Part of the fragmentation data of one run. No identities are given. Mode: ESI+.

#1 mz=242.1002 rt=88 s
> picco 168.1022: 0.007
> picco 182.0813: 0.010
> picco 182.1180: 0.010
> picco 196.1333: 0.012
> picco 210.0758: 0.006
> picco 214.0865: 0.008
> picco 224.0925: 0.010
> picco 224.1283: 0.014
> picco 224.1650: 0.008
> picco 242.1005: 1.000

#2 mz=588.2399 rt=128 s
> picco 210.0764: 0.201
> picco 222.0763: 1.000
> picco 224.0919: 0.992
> picco 235.1075: 0.163
> picco 238.1075: 0.587
> picco 347.1449: 0.547
> picco 488.1663: 0.334
> picco 520.1932: 0.828
> picco 552.2188: 0.315
> picco 588.2402: 0.658

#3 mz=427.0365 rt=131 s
> picco 212.0557: 0.030
> picco 241.1180: 0.029
> picco 244.0818: 0.025
> picco 269.1133: 0.454
> picco 271.1288: 0.180
> picco 283.1294: 0.022
> picco 285.1080: 0.028
> picco 299.1239: 0.060
> picco 300.1313: 0.023
> picco 427.0363: 1.000

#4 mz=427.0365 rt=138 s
> picco 212.0558: 0.030
> picco 213.0872: 0.022
> picco 241.1180: 0.026
> picco 244.0819: 0.028
> picco 269.1133: 0.429
> picco 271.1288: 0.190
> picco 285.1084: 0.036
> picco 299.1237: 0.067
> picco 300.1310: 0.020
> picco 427.0362: 1.000

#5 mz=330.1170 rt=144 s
> picco 127.0369: 0.015
> picco 212.0921: 0.012
> picco 226.0687: 0.241
> picco 284.0915: 0.022
> picco 303.3351: 0.023
> picco 312.0882: 0.018
> picco 312.1061: 0.025
> picco 312.1239: 0.014
> picco 319.1676: 0.011
> picco 330.1163: 1.000

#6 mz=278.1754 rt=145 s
> picco 162.0911: 0.006
> picco 204.1018: 0.006
> picco 218.0809: 0.005
> picco 232.0968: 0.020
> picco 232.1332: 0.007
> picco 234.1123: 0.006
> picco 246.1120: 0.007
> picco 260.0918: 0.051
> picco 260.1253: 0.012
> picco 278.1753: 1.000

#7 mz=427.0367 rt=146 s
> picco 212.0555: 0.030
> picco 239.1031: 0.022
> picco 241.1185: 0.024
> picco 251.1030: 0.026
> picco 257.0776: 0.020
> picco 269.1134: 0.411
> picco 271.1290: 0.185
> picco 285.1077: 0.040
> picco 299.1241: 0.076
> picco 427.0364: 1.000

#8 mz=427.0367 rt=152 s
> picco 212.0552: 0.034
> picco 213.0872: 0.030
> picco 241.1187: 0.026
> picco 244.0821: 0.027
> picco 253.1183: 0.025
> picco 269.1134: 0.459
> picco 271.1290: 0.214
> picco 285.1082: 0.032
> picco 299.1240: 0.048
> picco 427.0364: 1.000

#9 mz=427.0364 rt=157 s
> picco 212.0559: 0.034
> picco 213.0869: 0.025
> picco 220.0834: 0.044
> picco 269.1132: 0.409
> picco 271.1291: 0.172
> picco 285.1080: 0.029
> picco 299.1241: 0.075
> picco 300.1317: 0.030
> picco 303.3412: 0.051
> picco 427.0363: 1.000

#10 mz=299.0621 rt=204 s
> picco 219.0521: 0.019
> picco 225.0905: 0.013
> picco 253.0855: 0.019
> picco 267.0880: 0.022
> picco 271.0957: 0.014
> picco 281.0515: 0.035
> picco 281.0809: 0.013
> picco 281.1151: 0.012
> picco 283.0302: 0.077
> picco 299.0619: 1.000

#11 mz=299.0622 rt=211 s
> picco 225.0909: 0.012
> picco 253.0856: 0.019
> picco 253.1212: 0.016
> picco 255.0989: 0.013
> picco 266.9996: 0.013
> picco 281.0509: 0.041
> picco 281.1155: 0.018
> picco 282.0971: 0.013
> picco 283.0305: 0.081
> picco 299.0620: 1.000

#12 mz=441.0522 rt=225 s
> picco 223.1076: 0.031
> picco 226.0712: 0.034
> picco 253.1182: 0.026
> picco 258.0974: 0.028
> picco 271.0922: 0.030
> picco 283.1288: 0.441
> picco 285.1444: 0.228
> picco 299.1235: 0.042
> picco 313.1393: 0.053
> picco 441.0516: 1.000

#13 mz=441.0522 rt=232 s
> picco 223.1079: 0.030
> picco 226.0711: 0.023
> picco 253.1186: 0.022
> picco 258.0973: 0.023
> picco 267.1343: 0.023
> picco 283.1290: 0.385
> picco 285.1447: 0.207
> picco 299.1240: 0.037
> picco 313.1395: 0.068
> picco 441.0519: 1.000

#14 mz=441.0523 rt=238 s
> picco 211.0714: 0.025
> picco 223.1079: 0.032
> picco 226.0708: 0.033
> picco 241.1184: 0.024
> picco 253.1183: 0.027
> picco 283.1290: 0.453
> picco 285.1446: 0.239
> picco 299.1239: 0.036
> picco 313.1392: 0.065
> picco 441.0519: 1.000

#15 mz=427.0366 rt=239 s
> picco 212.0557: 0.032
> picco 241.1186: 0.022
> picco 244.0815: 0.023
> picco 253.1181: 0.021
> picco 257.0772: 0.021
> picco 269.1133: 0.409
> picco 271.1289: 0.200
> picco 285.1081: 0.039
> picco 299.1239: 0.071
> picco 427.0363: 1.000

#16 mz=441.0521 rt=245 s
> picco 223.1080: 0.025
> picco 226.0714: 0.021
> picco 253.1182: 0.024
> picco 258.0969: 0.026
> picco 283.1290: 0.416
> picco 285.1446: 0.211
> picco 299.1235: 0.035
> picco 313.1392: 0.072
> picco 314.1471: 0.023
> picco 441.0518: 1.000

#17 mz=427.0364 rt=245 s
> picco 212.0556: 0.020
> picco 213.0876: 0.023
> picco 244.0818: 0.025
> picco 269.1133: 0.377
> picco 271.1288: 0.201
> picco 285.1086: 0.041
> picco 299.1239: 0.047
> picco 300.1319: 0.023
> picco 303.3452: 0.025
> picco 427.0362: 1.000

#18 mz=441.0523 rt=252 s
> picco 226.0711: 0.031
> picco 253.1191: 0.033
> picco 265.1185: 0.029
> picco 283.1290: 0.442
> picco 285.1445: 0.224
> picco 299.1247: 0.034
> picco 303.3361: 0.051
> picco 313.1397: 0.078
> picco 423.1419: 0.045
> picco 441.0519: 1.000

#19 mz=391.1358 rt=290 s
> picco 168.0658: 0.253
> picco 219.0969: 0.235
> picco 303.3324: 0.258
> picco 331.1304: 0.315
> picco 345.1476: 0.390
> picco 347.1608: 0.204
> picco 359.1240: 0.503
> picco 373.1068: 0.424
> picco 373.1400: 1.000
> picco 373.1784: 0.333

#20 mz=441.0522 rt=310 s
> picco 223.1078: 0.024
> picco 226.0707: 0.026
> picco 253.1182: 0.029
> picco 271.0926: 0.032
> picco 283.1289: 0.495
> picco 285.1447: 0.262
> picco 299.1245: 0.040
> picco 313.1393: 0.074
> picco 314.1474: 0.023
> picco 441.0518: 1.000

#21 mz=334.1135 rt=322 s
> picco 162.1278: 0.807
> picco 235.1570: 0.500
> picco 260.1280: 0.324
> picco 274.1062: 1.000
> picco 288.1210: 0.443
> picco 290.1372: 0.508
> picco 302.1013: 0.505
> picco 316.1162: 0.712
> picco 316.1550: 0.555
> picco 316.1901: 0.498

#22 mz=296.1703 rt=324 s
> picco 162.1029: 0.700
> picco 222.1491: 0.860
> picco 236.0917: 0.379
> picco 246.1128: 0.645
> picco 250.1075: 0.469
> picco 264.1224: 0.723
> picco 264.1574: 0.390
> picco 278.1028: 0.390
> picco 278.1382: 1.000
> picco 278.1738: 0.854

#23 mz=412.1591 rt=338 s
> picco 303.3312: 0.274
> picco 320.1132: 0.151
> picco 352.1403: 0.225
> picco 362.1210: 0.198
> picco 376.1387: 0.142
> picco 380.1329: 0.229
> picco 394.1117: 0.165
> picco 394.1488: 0.244
> picco 394.1847: 0.254
> picco 412.1606: 1.000

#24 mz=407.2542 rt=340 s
> picco 204.1021: 0.027
> picco 329.1131: 0.020
> picco 333.2170: 0.175
> picco 347.1264: 0.032
> picco 361.1388: 0.025
> picco 375.1192: 0.057
> picco 375.1559: 0.035
> picco 389.1342: 0.062
> picco 389.1703: 0.068
> picco 407.2538: 1.000

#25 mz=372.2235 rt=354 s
> picco 102.0557: 0.294
> picco 132.1019: 0.286
> picco 178.0865: 0.336
> picco 280.1183: 0.330
> picco 303.3338: 1.000
> picco 312.0543: 0.239
> picco 312.0877: 0.259
> picco 312.1268: 0.262
> picco 354.1341: 0.477
> picco 354.1715: 0.274

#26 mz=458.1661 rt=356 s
> picco 50.9091: 0.549
> picco 102.0554: 0.538
> picco 128.0708: 0.488
> picco 303.3410: 1.000
> picco 398.1347: 0.568
> picco 426.1666: 0.963
> picco 440.1436: 0.561
> picco 440.1815: 0.729
> picco 440.2287: 0.468
> picco 441.1651: 0.459

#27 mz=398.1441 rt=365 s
> picco 303.3321: 0.187
> picco 320.1125: 0.191
> picco 334.1283: 0.180
> picco 348.1073: 0.246
> picco 362.1604: 0.165
> picco 366.1170: 0.223
> picco 380.1319: 0.291
> picco 380.1698: 0.234
> picco 380.2065: 0.264
> picco 398.1422: 1.000

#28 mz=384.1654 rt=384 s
> picco 306.0977: 0.163
> picco 306.1355: 0.259
> picco 324.1436: 0.194
> picco 334.1285: 0.212
> picco 352.1022: 0.246
> picco 352.1392: 0.325
> picco 366.1186: 0.204
> picco 366.1520: 0.218
> picco 366.1913: 0.172
> picco 384.1602: 1.000

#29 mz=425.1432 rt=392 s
> picco 303.3443: 0.138
> picco 305.1173: 0.223
> picco 347.1261: 0.207
> picco 347.1639: 0.153
> picco 365.1375: 0.211
> picco 393.1310: 0.192
> picco 393.1660: 0.281
> picco 407.1464: 0.233
> picco 407.1844: 0.268
> picco 425.1404: 1.000

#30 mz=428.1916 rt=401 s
> picco 98.0608: 0.553
> picco 124.0760: 0.557
> picco 164.0708: 0.723
> picco 303.3377: 0.947
> picco 336.1081: 0.727
> picco 350.1233: 0.765
> picco 378.1557: 0.577
> picco 396.1267: 0.546
> picco 396.1569: 0.989
> picco 410.1722: 1.000

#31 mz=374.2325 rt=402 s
> picco 184.1332: 0.008
> picco 216.1594: 0.015
> picco 314.1008: 0.009
> picco 314.1400: 0.008
> picco 328.1562: 0.008
> picco 342.0991: 0.008
> picco 346.1308: 0.008
> picco 356.1153: 0.009
> picco 356.1490: 0.017
> picco 374.2327: 1.000

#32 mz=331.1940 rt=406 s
> picco 123.1171: 0.084
> picco 173.1325: 0.103
> picco 225.0911: 0.083
> picco 243.1015: 0.100
> picco 257.1169: 0.086
> picco 271.0959: 0.114
> picco 271.1082: 0.096
> picco 271.1314: 0.094
> picco 285.1109: 0.107
> picco 331.1939: 1.000

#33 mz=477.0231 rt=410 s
> picco 97.0112: 0.290
> picco 125.0059: 0.028
> picco 150.0677: 0.174
> picco 169.0318: 0.066
> picco 276.9720: 1.000
> picco 417.1639: 0.022
> picco 427.1482: 0.027
> picco 445.1595: 0.041
> picco 459.1736: 0.040
> picco 477.0231: 0.528

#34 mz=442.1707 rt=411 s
> picco 99.0445: 0.354
> picco 164.0704: 0.309
> picco 241.1227: 0.298
> picco 260.1283: 0.321
> picco 303.3354: 0.581
> picco 396.1161: 0.296
> picco 396.1458: 0.390
> picco 414.1600: 0.298
> picco 424.1999: 0.291
> picco 442.1675: 1.000

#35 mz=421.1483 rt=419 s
> picco 219.1379: 0.085
> picco 269.1172: 0.065
> picco 297.1125: 0.064
> picco 303.3379: 0.101
> picco 347.1610: 0.080
> picco 389.1334: 0.141
> picco 389.1684: 0.142
> picco 403.1394: 0.102
> picco 403.1845: 0.068
> picco 421.1505: 1.000

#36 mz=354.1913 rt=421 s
> picco 88.0399: 0.227
> picco 95.0861: 0.200
> picco 147.0653: 0.095
> picco 155.1068: 0.090
> picco 208.1194: 0.105
> picco 248.1647: 0.074
> picco 250.1301: 0.074
> picco 294.1703: 0.094
> picco 308.1857: 0.896
> picco 354.1949: 1.000

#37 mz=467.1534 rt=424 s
> picco 175.0757: 0.079
> picco 229.0861: 0.102
> picco 303.3408: 0.111
> picco 393.1675: 0.106
> picco 407.1500: 0.109
> picco 421.1629: 0.111
> picco 435.1429: 0.096
> picco 435.1777: 0.151
> picco 449.1928: 0.177
> picco 467.1534: 1.000

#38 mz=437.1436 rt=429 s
> picco 189.0914: 0.062
> picco 213.0909: 0.061
> picco 303.3372: 0.133
> picco 359.1471: 0.064
> picco 377.1381: 0.067
> picco 405.1177: 0.062
> picco 405.1660: 0.109
> picco 419.1430: 0.081
> picco 419.1759: 0.060
> picco 437.1432: 1.000

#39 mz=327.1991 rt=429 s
> picco 239.1069: 0.656
> picco 253.0858: 0.476
> picco 253.1223: 0.605
> picco 267.0650: 0.417
> picco 267.1013: 1.000
> picco 267.1375: 0.638
> picco 281.1173: 0.767
> picco 281.1539: 0.529
> picco 299.1272: 0.608
> picco 309.1116: 0.512

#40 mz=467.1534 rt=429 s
> picco 114.0917: 0.139
> picco 222.7886: 0.109
> picco 242.1753: 0.136
> picco 263.1066: 0.100
> picco 303.3383: 0.128
> picco 421.1661: 0.097
> picco 435.1768: 0.154
> picco 449.1440: 0.091
> picco 449.1944: 0.106
> picco 467.1532: 1.000

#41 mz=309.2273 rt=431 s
> picco 221.0961: 0.503
> picco 235.1097: 0.992
> picco 249.0909: 0.773
> picco 249.1120: 0.478
> picco 249.1263: 0.989
> picco 263.1070: 0.738
> picco 263.1431: 0.621
> picco 281.1172: 1.000
> picco 281.1535: 0.523
> picco 291.1393: 0.504

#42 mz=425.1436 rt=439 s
> picco 217.9416: 0.121
> picco 217.9544: 0.197
> picco 291.1015: 0.119
> picco 303.3266: 0.143
> picco 303.3473: 0.193
> picco 305.1183: 0.127
> picco 319.1337: 0.135
> picco 365.1391: 0.165
> picco 379.1548: 0.141
> picco 425.1385: 1.000

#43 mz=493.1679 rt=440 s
> picco 86.0971: 0.071
> picco 109.0653: 0.073
> picco 218.8131: 0.076
> picco 218.8262: 0.102
> picco 285.1122: 0.075
> picco 303.3279: 0.109
> picco 461.1531: 0.106
> picco 461.1920: 0.099
> picco 475.2068: 0.083
> picco 493.1697: 1.000

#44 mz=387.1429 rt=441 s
> picco 255.1011: 0.627
> picco 269.1168: 0.862
> picco 283.0956: 0.686
> picco 283.1323: 0.651
> picco 297.1109: 0.677
> picco 311.1259: 0.757
> picco 329.0988: 0.773
> picco 329.1391: 0.888
> picco 343.1526: 1.000
> picco 371.1503: 0.972

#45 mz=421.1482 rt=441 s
> picco 241.0857: 0.023
> picco 255.1009: 0.027
> picco 297.1107: 0.024
> picco 301.1072: 0.023
> picco 343.1174: 0.026
> picco 375.1424: 0.027
> picco 389.1263: 0.028
> picco 389.1706: 0.028
> picco 403.1408: 0.025
> picco 421.1473: 1.000

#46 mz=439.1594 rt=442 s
> picco 201.0913: 0.115
> picco 218.0611: 0.266
> picco 303.3441: 0.300
> picco 319.1330: 0.159
> picco 347.1277: 0.117
> picco 379.1538: 0.125
> picco 393.1697: 0.205
> picco 421.1665: 0.124
> picco 421.1978: 0.138
> picco 439.1570: 1.000

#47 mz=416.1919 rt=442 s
> picco 192.1382: 0.693
> picco 303.3391: 0.673
> picco 356.1516: 0.971
> picco 370.1300: 0.622
> picco 370.1679: 0.727
> picco 384.1111: 0.770
> picco 384.1447: 0.620
> picco 388.1774: 0.698
> picco 398.1273: 0.785
> picco 398.1648: 1.000

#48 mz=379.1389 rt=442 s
> picco 201.0911: 0.085
> picco 213.0913: 0.093
> picco 217.0866: 0.088
> picco 219.0820: 0.099
> picco 255.1021: 0.088
> picco 301.1050: 0.096
> picco 319.1319: 0.115
> picco 347.1252: 0.097
> picco 361.1281: 0.100
> picco 379.1337: 1.000

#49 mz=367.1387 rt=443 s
> picco 265.1219: 0.349
> picco 279.1019: 0.332
> picco 279.1376: 0.326
> picco 293.1178: 0.300
> picco 307.0984: 0.395
> picco 307.1333: 0.534
> picco 321.1512: 0.372
> picco 335.1292: 0.369
> picco 339.1222: 0.325
> picco 367.1364: 1.000

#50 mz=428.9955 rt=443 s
> picco 218.9816: 0.631
> picco 291.1024: 0.561
> picco 303.3315: 1.000
> picco 309.1116: 0.544
> picco 323.1282: 0.754
> picco 337.1437: 0.529
> picco 369.1341: 0.807
> picco 383.1485: 0.767
> picco 411.1445: 0.618
> picco 411.1817: 0.521

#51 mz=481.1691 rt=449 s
> picco 177.0909: 0.069
> picco 229.0861: 0.085
> picco 249.1127: 0.064
> picco 303.3263: 0.064
> picco 303.3438: 0.085
> picco 315.1021: 0.080
> picco 365.1388: 0.076
> picco 407.1115: 0.064
> picco 463.2109: 0.092
> picco 481.1703: 1.000

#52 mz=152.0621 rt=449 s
> picco 67.0549: 0.017
> picco 82.0658: 0.023
> picco 96.0814: 0.021
> picco 110.0606: 0.036
> picco 120.0447: 0.022
> picco 124.0761: 0.048
> picco 124.0841: 0.027
> picco 124.1124: 0.033
> picco 137.0834: 0.020
> picco 152.0623: 1.000

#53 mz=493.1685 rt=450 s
> picco 185.0962: 0.055
> picco 227.1067: 0.057
> picco 239.1076: 0.061
> picco 253.0861: 0.069
> picco 303.3301: 0.095
> picco 415.1424: 0.059
> picco 461.1564: 0.071
> picco 461.1916: 0.065
> picco 475.1593: 0.059
> picco 493.1697: 1.000

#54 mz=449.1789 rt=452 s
> picco 151.0755: 0.056
> picco 303.3350: 0.113
> picco 329.1367: 0.060
> picco 389.1676: 0.061
> picco 405.1513: 0.059
> picco 417.1248: 0.063
> picco 417.1614: 0.113
> picco 431.1357: 0.061
> picco 431.1781: 0.092
> picco 449.1817: 1.000

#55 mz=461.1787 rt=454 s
> picco 239.1060: 0.076
> picco 281.1163: 0.073
> picco 295.1330: 0.097
> picco 303.3400: 0.076
> picco 313.1062: 0.074
> picco 355.1172: 0.082
> picco 429.1628: 0.137
> picco 443.1723: 0.101
> picco 443.2106: 0.082
> picco 461.1816: 1.000

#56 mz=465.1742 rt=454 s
> picco 111.0446: 0.051
> picco 151.0757: 0.069
> picco 227.1066: 0.057
> picco 264.2336: 0.055
> picco 271.0966: 0.056
> picco 281.0819: 0.053
> picco 387.1462: 0.053
> picco 433.1657: 0.089
> picco 447.1693: 0.109
> picco 465.1757: 1.000

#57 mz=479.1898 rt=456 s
> picco 177.0911: 0.073
> picco 211.1118: 0.078
> picco 273.1119: 0.075
> picco 291.1368: 0.071
> picco 303.3402: 0.107
> picco 419.1808: 0.088
> picco 435.1627: 0.073
> picco 447.1268: 0.071
> picco 447.1744: 0.140
> picco 479.1918: 1.000

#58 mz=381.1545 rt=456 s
> picco 293.1176: 0.149
> picco 303.3334: 0.144
> picco 307.1341: 0.156
> picco 321.1149: 0.221
> picco 321.1506: 0.147
> picco 335.1281: 0.128
> picco 335.1682: 0.140
> picco 349.1443: 0.206
> picco 353.1383: 0.144
> picco 381.1498: 1.000

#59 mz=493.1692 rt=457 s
> picco 95.0497: 0.062
> picco 147.0807: 0.065
> picco 178.0865: 0.060
> picco 231.1340: 0.097
> picco 279.1019: 0.059
> picco 299.1275: 0.056
> picco 303.3288: 0.140
> picco 303.3506: 0.079
> picco 475.1618: 0.099
> picco 493.1690: 1.000

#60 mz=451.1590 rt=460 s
> picco 159.1174: 0.045
> picco 173.0964: 0.065
> picco 233.1172: 0.045
> picco 239.1072: 0.045
> picco 253.0864: 0.064
> picco 303.3367: 0.087
> picco 391.1471: 0.046
> picco 419.1804: 0.060
> picco 433.1530: 0.083
> picco 451.1580: 1.000

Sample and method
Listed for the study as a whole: Synechococcus, environmental samples
MS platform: Orbitrap QExactive HF
Preparation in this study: Solid-phase extracted DOM and algal extracts, reversed-phase LC, Orbitrap Q Exactive HF, positive mode MS2.
Material: mixture of algal extract and marine DOM
Project: DOM Interlab-LCMS 2021 - lab15
Repository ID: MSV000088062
